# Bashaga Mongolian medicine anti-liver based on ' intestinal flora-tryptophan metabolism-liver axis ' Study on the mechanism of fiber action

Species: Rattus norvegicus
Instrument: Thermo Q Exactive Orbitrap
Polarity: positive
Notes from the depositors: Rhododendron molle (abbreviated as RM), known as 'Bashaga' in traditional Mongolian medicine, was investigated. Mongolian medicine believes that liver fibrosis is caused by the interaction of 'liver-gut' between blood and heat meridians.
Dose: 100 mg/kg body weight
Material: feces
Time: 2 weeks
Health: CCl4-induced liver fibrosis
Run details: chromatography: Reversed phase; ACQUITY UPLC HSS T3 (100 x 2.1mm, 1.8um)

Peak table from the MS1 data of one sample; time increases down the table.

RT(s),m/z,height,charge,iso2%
578,592.3244,3.4e5,-,-
578,699.5280,3.2e5,-,-
578,130.1539,3.1e5,-,-
578,473.3257,2.7e5,-,-
580,359.2942,2.3e6,-,-
580,424.3265,2.3e6,-,-
580,499.3234,9.6e5,1,-
580,465.8204,8.1e5,-,-
580,429.2820,7.9e5,-,-
580,454.8291,6.2e5,-,-
580,165.1274,4.7e5,-,-
580,275.2002,3.7e5,-,-
580,803.5218,2.9e5,1,-
580,201.2352,2.7e5,-,-
580,826.0366,2.4e5,-,-
580,781.5088,1.9e5,2,-
582,441.3290,2.2e6,2,-
582,399.3255,1.9e6,1,-
582,471.3463,1.2e6,-,-
582,443.8069,1.1e6,-,-
582,394.2035,9.9e5,-,-
582,343.2214,9.7e5,-,-
582,432.8160,8.3e5,-,-
582,457.3670,8.2e5,1,-
582,864.6238,7.7e5,1,-
582,235.2419,6.9e5,-,-
582,125.1326,3.6e5,-,-
582,110.5221,3.5e5,-,-
582,363.2891,3.4e5,-,-
582,151.1118,3.1e5,-,-
582,519.4043,2.7e5,-,-
582,439.3420,2.1e5,-,-
582,847.5475,2.0e5,2,-
582,414.3442,1.8e5,-,-
584,411.3254,2.3e6,1,-
584,465.3119,1.0e6,-,-
584,446.3620,1.0e6,-,-
584,417.3359,9.7e5,-,-
584,385.2557,8.4e5,-,-
584,443.3301,8.0e5,-,-
584,419.3151,6.8e5,-,-
584,546.3523,6.2e5,-,-
584,345.2034,6.1e5,-,-
584,549.4159,3.4e5,-,-
584,282.2788,2.4e5,-,-
586,380.3002,2.1e6,1,-
586,820.5977,2.1e6,1,-
586,344.3156,1.5e6,-,-
586,323.2213,1.1e6,-,-
586,421.7936,8.6e5,2,-
586,341.3047,7.7e5,-,-
586,421.3397,7.5e5,-,-
586,399.3581,7.0e5,-,-
586,467.3129,6.9e5,-,-
586,249.2575,5.8e5,-,-
586,413.3779,5.8e5,1,-
586,255.0836,5.7e5,-,-
586,324.2531,5.1e5,-,-
586,597.4126,4.6e5,-,-
586,267.2680,4.3e5,-,-
586,595.4533,4.2e5,-,-
586,471.3094,3.9e5,-,-
586,520.3827,3.3e5,-,-
586,130.1641,3.3e5,-,-
586,306.2427,2.1e5,-,-
586,431.3151,2.1e5,-,-
586,689.4006,1.8e5,-,-
588,300.2893,1.3e6,-,-
588,355.2815,5.1e5,-,-
588,501.3387,4.4e5,-,-
588,595.3959,3.4e5,-,-
588,759.4961,2.7e5,-,-
591,466.3290,2.1e6,1,-
591,217.1950,1.3e6,-,-
591,383.3304,1.3e6,1,-
591,203.1793,1.2e6,-,-
591,341.2296,7.4e5,-,-
591,737.5020,7.4e5,1,-
591,247.2054,6.7e5,-,-
591,201.1636,5.7e5,-,-
591,365.3201,5.1e5,-,-
591,319.2475,5.1e5,-,-
591,229.1948,4.4e5,-,-
591,453.3683,4.1e5,-,-
591,205.1586,4.0e5,-,-
591,338.3051,3.7e5,-,-
591,479.2767,3.7e5,-,-
591,257.2261,3.2e5,-,-
591,358.2947,3.1e5,-,-
591,261.2210,2.7e5,-,-
591,527.4021,2.1e5,-,-
591,662.4671,1.9e5,-,-
593,497.3600,2.2e6,1,-
593,501.3553,1.8e6,1,-
593,354.2999,1.6e6,-,-
593,499.3234,1.5e6,-,-
593,405.3513,1.4e6,1,-
593,429.3725,9.6e5,1,-
593,336.2741,9.5e5,-,-
593,297.2786,9.4e5,-,-
593,207.1744,8.1e5,-,-
593,221.1898,8.1e5,-,-
593,233.1898,7.1e5,-,-
593,340.2844,6.3e5,-,-
593,195.1744,4.3e5,-,-
593,201.2342,4.1e5,-,-
593,715.5189,2.9e5,-,-
593,775.4357,2.3e5,-,-
593,201.2330,2.3e5,-,-
595,406.3313,1.5e6,-,-
595,616.3381,1.3e6,-,-
595,397.3098,1.0e6,-,-
595,317.2685,9.6e5,-,-
595,481.3286,8.9e5,-,-
595,594.3566,6.1e5,-,-
595,464.3730,5.7e5,-,-
595,461.3619,4.1e5,-,-
595,671.4926,3.2e5,-,-
595,391.2837,3.1e5,-,-
595,314.3052,2.7e5,-,-
597,451.3179,1.8e6,1,-
597,153.1273,2.7e5,-,-
597,256.2633,2.3e5,-,-
599,391.3202,2.2e6,1,68
599,423.2888,1.8e6,-,-
599,373.3098,1.1e6,-,-
599,649.4486,1.1e6,-,-
599,605.4219,1.1e6,-,-
599,480.3206,8.9e5,-,-
599,388.2220,5.7e5,2,-
599,368.4248,3.4e5,-,-
601,512.5034,2.2e6,1,-
601,307.2628,2.0e6,-,-
601,409.3825,1.5e6,1,-
601,561.3964,8.2e5,-,-
601,658.4720,5.4e5,-,-
601,381.3512,4.7e5,-,-
601,111.1171,4.1e5,-,-
601,367.3358,4.0e5,-,-
601,505.3895,3.8e5,-,-
601,418.3395,2.8e5,-,-
601,369.3505,2.3e5,-,-
604,393.3484,1.6e6,1,-
604,369.3149,9.6e5,-,-
604,614.4463,9.5e5,-,-
604,389.3048,8.5e5,-,-
604,395.3670,2.7e5,-,-
604,902.0883,2.7e5,-,-
604,386.3493,2.2e5,-,-
604,475.2851,1.8e5,-,-
606,425.3411,2.2e6,1,-
606,550.3864,1.0e6,-,-
606,401.3415,1.0e6,-,-
606,314.2686,1.0e6,-,-
606,419.3515,9.5e5,1,-
606,517.3704,6.9e5,-,-
606,495.3077,6.4e5,-,-
606,495.3881,3.8e5,-,-
606,857.5615,3.6e5,2,-
606,860.0389,2.1e5,-,-
606,882.0513,1.9e5,-,-
608,437.3024,1.9e6,-,-
608,439.3205,1.7e6,1,-
608,473.3447,1.2e6,-,-
608,371.2942,9.0e5,-,-
608,413.3413,8.9e5,1,-
608,303.2315,8.7e5,-,-
608,578.4195,8.2e5,-,-
608,247.1319,7.8e5,-,-
608,413.3046,7.1e5,-,-
608,411.2871,5.8e5,-,-
608,693.4906,5.7e5,-,-
608,501.3917,5.2e5,1,-
608,835.5480,4.8e5,2,-
608,483.3447,4.5e5,-,-
608,130.1539,3.8e5,-,-
608,464.2837,3.2e5,-,-
608,200.2215,2.6e5,-,-
608,285.2573,2.3e5,-,-
608,162.1124,1.9e5,-,-
610,424.3634,2.3e6,1,-
610,415.3203,2.0e6,1,-
610,322.2737,1.4e6,-,-
610,363.3103,1.3e6,-,-
610,385.2920,1.1e6,-,-
610,380.3365,8.2e5,-,-
610,335.2576,5.2e5,-,-
610,407.3371,5.2e5,-,-
612,526.3944,2.2e6,1,-
612,525.3392,2.0e6,1,-
612,319.2840,2.0e6,-,-
612,341.2659,1.6e6,-,-
612,455.3131,1.6e6,-,-
612,419.3248,1.1e6,-,-
612,397.3424,9.2e5,-,-
612,297.2403,8.3e5,-,-
612,110.5218,7.4e5,-,-
612,542.5141,6.6e5,1,-
612,813.5354,5.4e5,-,-
612,395.2940,3.9e5,-,-
612,674.4427,3.9e5,-,-
612,691.1045,3.1e5,-,-
612,470.2748,2.3e5,-,-
612,558.3841,2.1e5,-,-
612,443.1825,2.0e5,-,-
614,479.3126,1.5e6,-,-
614,421.3093,8.6e5,-,-
614,531.3489,3.7e5,-,-
614,457.3468,3.5e5,-,-
614,417.7446,3.1e5,-,-
617,279.2316,2.2e6,-,-
617,506.3926,1.0e6,-,-
617,484.4105,9.8e5,-,-
617,663.4795,7.7e5,1,-
617,446.3256,6.2e5,-,-
617,471.3460,5.7e5,-,-
617,487.3236,5.3e5,-,-
619,441.3360,2.1e6,1,-
619,307.2242,1.7e6,-,-
619,285.2421,1.7e6,-,-
619,357.2782,1.7e6,1,-
619,423.3253,1.1e6,-,-
619,352.3205,8.9e5,-,-
619,358.3308,6.4e5,-,-
619,326.2686,6.2e5,-,-
619,381.3145,5.0e5,-,-
619,485.3233,4.8e5,-,-
619,519.3652,4.1e5,-,-
619,816.0126,3.6e5,2,-
619,705.9475,1.9e5,-,-
619,249.1846,1.8e5,-,-
621,112.5197,1.2e6,-,-
621,407.3305,1.1e6,-,-
621,443.2973,1.1e6,-,-
621,140.9912,1.1e6,-,-
621,165.9829,1.1e6,-,-
621,158.9861,1.1e6,-,-
621,517.3513,9.0e5,-,-
621,895.0598,7.5e5,2,-
621,115.9643,6.3e5,-,-
621,417.2431,6.2e5,-,-
621,749.9728,6.2e5,-,-
621,936.6079,6.0e5,2,-
621,791.5218,5.3e5,2,-
621,385.3824,5.2e5,-,-
621,769.5093,5.2e5,2,-
621,219.1741,5.1e5,-,-
621,659.7681,5.0e5,3,-
621,142.9867,4.8e5,-,-
621,917.0723,4.8e5,2,-
621,689.1180,4.3e5,-,-
621,481.3278,4.0e5,-,-
621,632.4023,4.0e5,-,-
621,479.3728,4.0e5,-,-
621,771.9869,4.0e5,2,-
621,674.7774,3.9e5,3,-
621,793.9992,3.8e5,-,-
621,747.9978,3.3e5,-,-
621,958.6210,3.3e5,2,-
621,395.3306,3.2e5,-,-
621,155.9905,3.1e5,-,-
621,725.9842,3.1e5,-,-
621,728.4622,3.0e5,-,-
621,193.1586,3.0e5,-,-
621,703.4700,2.9e5,-,-
621,444.3548,2.8e5,-,-
621,661.4185,2.7e5,-,-
621,919.5496,2.2e5,-,-
621,187.1481,2.1e5,-,-
623,156.9907,2.3e6,-,-
623,143.9809,1.5e6,-,-
623,870.5691,1.4e6,2,-
623,100.5104,1.3e6,-,-
623,427.3027,1.1e6,-,-
623,892.5821,1.1e6,2,-
623,200.2275,9.9e5,-,-
623,602.4319,9.2e5,-,-
623,914.5955,8.9e5,2,-
623,291.2316,8.0e5,-,-
623,201.9756,7.2e5,-,-
623,632.0686,7.2e5,-,-
623,114.0168,6.0e5,-,-
623,112.5181,5.7e5,-,-
623,645.0920,5.7e5,3,-
623,646.7439,5.6e5,3,-
623,165.0910,5.6e5,-,-
623,617.3937,4.7e5,-,-
623,630.4166,4.3e5,3,-
623,374.3027,4.0e5,-,-
623,108.5179,4.0e5,-,-
623,814.0365,3.7e5,-,-
623,939.5867,3.3e5,-,-
623,133.0330,3.2e5,-,-
623,282.9101,3.0e5,-,-
623,117.9598,2.9e5,-,-
623,618.0611,2.9e5,-,-
623,398.3856,2.8e5,-,-
623,113.5186,2.8e5,-,-
623,100.9570,2.8e5,-,-
623,461.2870,2.8e5,-,-
625,209.0128,1.0e6,-,-
625,109.5219,1.0e6,-,-
625,132.0352,9.2e5,-,-
625,873.0466,8.6e5,2,-
625,445.1195,7.5e5,-,-
625,830.0239,6.6e5,-,-
625,130.1538,5.1e5,-,-
625,133.5300,4.8e5,-,-
625,201.2352,4.6e5,-,-
625,374.2247,3.7e5,-,-
625,897.5374,3.3e5,-,-
625,676.4276,2.8e5,-,-
625,143.9588,2.5e5,-,-
627,443.3140,2.1e6,-,-
627,328.3205,2.0e6,-,-
627,385.3460,1.8e6,-,-
627,441.2995,1.4e6,-,-
627,399.2713,1.4e6,-,-
627,367.1885,1.4e6,-,-
627,851.0331,1.1e6,2,-
627,191.1065,1.0e6,-,-
627,425.3044,9.0e5,-,-
627,808.0105,6.4e5,-,-
627,874.0498,5.9e5,-,-
627,725.4829,4.8e5,-,-
627,151.0752,4.7e5,-,-
627,853.5112,4.6e5,2,-
627,205.1222,4.5e5,-,-
627,875.5231,4.4e5,2,-
627,182.0177,3.9e5,-,-
627,601.0664,3.8e5,3,-
627,145.9805,3.2e5,-,-
627,185.0074,3.1e5,-,-
627,783.5719,2.3e5,-,-
629,113.0170,2.2e6,-,-
629,183.0099,2.1e6,-,-
629,829.0209,1.1e6,2,-
629,831.4981,5.6e5,1,-
629,615.7415,4.9e5,3,-
629,324.2893,4.9e5,-,-
629,617.7280,4.8e5,-,-
629,153.9933,4.8e5,-,-
629,403.2455,3.3e5,-,-
629,632.7378,3.2e5,-,-
629,111.0165,3.0e5,-,-
629,198.0172,2.6e5,-,-
632,314.3050,1.9e6,-,-
632,848.5562,1.7e6,2,-
632,826.5426,1.6e6,2,-
632,411.3254,1.6e6,1,-
632,453.3339,1.4e6,-,-
632,342.2998,1.4e6,-,-
632,350.2897,1.3e6,-,-
632,112.5199,1.2e6,-,-
632,111.5193,1.2e6,-,-
632,504.3765,9.0e5,-,-
632,130.1634,6.9e5,-,-
632,446.2639,6.5e5,2,-
632,785.9980,6.2e5,-,-
632,333.2632,6.1e5,-,-
632,121.0235,5.9e5,-,-
632,340.2842,5.0e5,-,-
632,201.2337,4.2e5,-,-
634,804.5292,1.6e6,2,-
634,807.0075,1.4e6,2,-
634,358.2732,1.2e6,-,-
634,784.9946,1.1e6,2,-
634,355.2451,1.0e6,-,-
634,852.0371,4.8e5,-,-
634,284.9106,4.5e5,-,-
634,432.2663,2.6e5,-,-
636,760.5039,1.9e6,2,-
636,782.5167,1.5e6,2,-
636,465.3335,1.5e6,1,-
636,120.0257,1.4e6,-,-
636,329.2471,8.9e5,-,-
636,339.1983,6.7e5,-,-
636,694.4640,6.1e5,2,-
636,787.9742,4.3e5,-,-
636,130.5333,4.1e5,-,-
636,199.9752,2.5e5,-,-
636,786.4988,2.3e5,-,-
638,294.2789,2.0e6,1,-
638,336.2892,1.4e6,-,-
638,440.2890,9.9e5,-,-
638,471.3442,9.2e5,-,-
638,716.4774,8.0e5,2,-
638,765.4593,5.9e5,2,-
638,809.4850,5.8e5,2,-
638,165.9908,4.6e5,-,-
638,425.3774,4.0e5,-,-
638,140.9854,3.9e5,-,-
638,203.9710,3.8e5,-,-
638,461.3620,3.2e5,-,-
638,178.9907,3.1e5,-,-
638,702.2125,3.0e5,-,-
638,543.3660,3.0e5,-,-
638,558.3846,2.3e5,-,-
638,319.2838,2.1e5,-,-
638,311.1850,2.0e5,-,-
